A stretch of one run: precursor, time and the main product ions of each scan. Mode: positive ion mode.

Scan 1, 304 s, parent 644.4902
25-100%:
644.4982
5-25%:
459.2729 459.2906 486.3648
0-5%:
177.1183 89.0599 540.4576

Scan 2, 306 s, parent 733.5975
25-100%:
675.5444 184.0732
5-25%:
733.5931

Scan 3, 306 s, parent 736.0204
25-100%:
677.5502 736.0221 184.0706 697.5200
5-25%:
444.2146 705.5067 185.0785 705.9963 698.5158 676.5618 654.4151 639.4372
0-5%:
675.9683 638.4536 514.4634 503.2716 444.2322 186.0754

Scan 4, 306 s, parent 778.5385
25-100%:
778.5294
5-25%:
184.0724 716.4899 617.1893 413.2670

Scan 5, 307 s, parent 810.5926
25-100%:
810.6010 752.5148 792.5904
5-25%:
184.0727 750.4647 751.4686 698.5308 792.5371
0-5%:
793.5458 639.4775 792.5490 752.5471

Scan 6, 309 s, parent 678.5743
25-100%:
184.0732 185.0792 186.0793
5-25%:
125.0016 86.1007 618.1737
0-5%:
188.7761 618.2139

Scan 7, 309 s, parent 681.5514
25-100%:
681.5564 622.4811
5-25%:
498.4835
0-5%:
468.4760 184.0702

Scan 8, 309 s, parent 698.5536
25-100%:
639.4565 515.4639
5-25%:
638.4563 514.4604
0-5%:
696.2899

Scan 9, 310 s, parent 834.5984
25-100%:
834.5898 492.4822 816.5875
5-25%:
236.2359 264.2672 474.4724 774.5145 749.4661 184.0741
0-5%:
804.5256 698.5311 649.5106 775.5204 774.5363 776.4845 775.4937

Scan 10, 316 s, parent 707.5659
25-100%:
707.5717
5-25%:
648.4982 524.5004
0-5%:
518.4880 494.4939 500.4893 677.9876 317.2119

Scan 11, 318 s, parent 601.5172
25-100%:
601.5189
5-25%:
177.1080

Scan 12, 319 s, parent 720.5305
25-100%:
720.5403
5-25%:
500.4869 690.9987 518.4929
0-5%:
184.0717 680.4202 313.1570 718.2512 680.4496

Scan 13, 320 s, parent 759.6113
25-100%:
701.5634 184.0742

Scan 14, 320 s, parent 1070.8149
25-100%:
1070.8136
5-25%:
723.5460 720.5416

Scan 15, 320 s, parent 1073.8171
25-100%:
723.5441 1073.8236
5-25%:
664.4680 724.5585 664.4912 540.4729
0-5%:
683.4222 1042.6769

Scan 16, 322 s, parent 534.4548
25-100%:
534.4550
5-25%:
88.1132 397.0470 439.1259 461.4133 106.0919 165.0885
0-5%:
517.2255 102.1294 100.1168 517.3796

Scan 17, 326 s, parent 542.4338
25-100%:
507.3320
5-25%:
253.0424 114.0646 235.0305

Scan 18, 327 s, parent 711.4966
25-100%:
652.4691 528.4778

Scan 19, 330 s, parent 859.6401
25-100%:
413.2673 859.6439
5-25%:
799.5219 799.4728 469.3733 469.3601
0-5%:
801.5389 469.3269 625.5236 283.0320

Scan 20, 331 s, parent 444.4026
25-100%:
427.3090 315.1809 427.3819 185.1189
5-25%:
121.0664 165.0935 139.1144
0-5%:
133.0843 427.2873

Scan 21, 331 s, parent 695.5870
25-100%:
580.5425 636.4979 512.5075
5-25%:
636.4603 506.4931 512.4754
0-5%:
327.2852

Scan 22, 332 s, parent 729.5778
25-100%:
184.0733 185.0765
5-25%:
186.0806 670.4610 670.4482 125.0003 711.5848

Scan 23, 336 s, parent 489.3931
25-100%:
489.3865
5-25%:
99.0963 429.3716 429.3951

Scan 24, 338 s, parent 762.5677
25-100%:
762.5659
5-25%:
184.0725 621.4808 704.5905 577.5251
0-5%:
621.5016 577.5132 704.5309 519.4986 551.5216

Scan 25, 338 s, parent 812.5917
25-100%:
754.5422
5-25%:
184.0714 627.5349 752.4880 671.5068 794.6153 752.5184
0-5%:
569.4531 794.6034

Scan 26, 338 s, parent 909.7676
25-100%:
519.4895
5-25%:
649.5191 283.0146
0-5%:
627.5384 517.8358 909.7551

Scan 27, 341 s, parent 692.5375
25-100%:
184.0733
5-25%:
595.2488 185.0767
0-5%:
632.1905

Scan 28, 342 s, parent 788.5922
25-100%:
730.5422 788.5921
5-25%:
184.0734

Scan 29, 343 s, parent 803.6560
25-100%:
744.4693 620.4755 413.2671
5-25%:
619.4711 184.0728 598.4903 743.4609 803.6653
0-5%:
146.9814

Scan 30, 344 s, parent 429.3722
25-100%:
429.3698
5-25%:
165.0904
0-5%:
205.1221

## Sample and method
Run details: method: QTOF positive mode; run type: pooled QC
Dataset: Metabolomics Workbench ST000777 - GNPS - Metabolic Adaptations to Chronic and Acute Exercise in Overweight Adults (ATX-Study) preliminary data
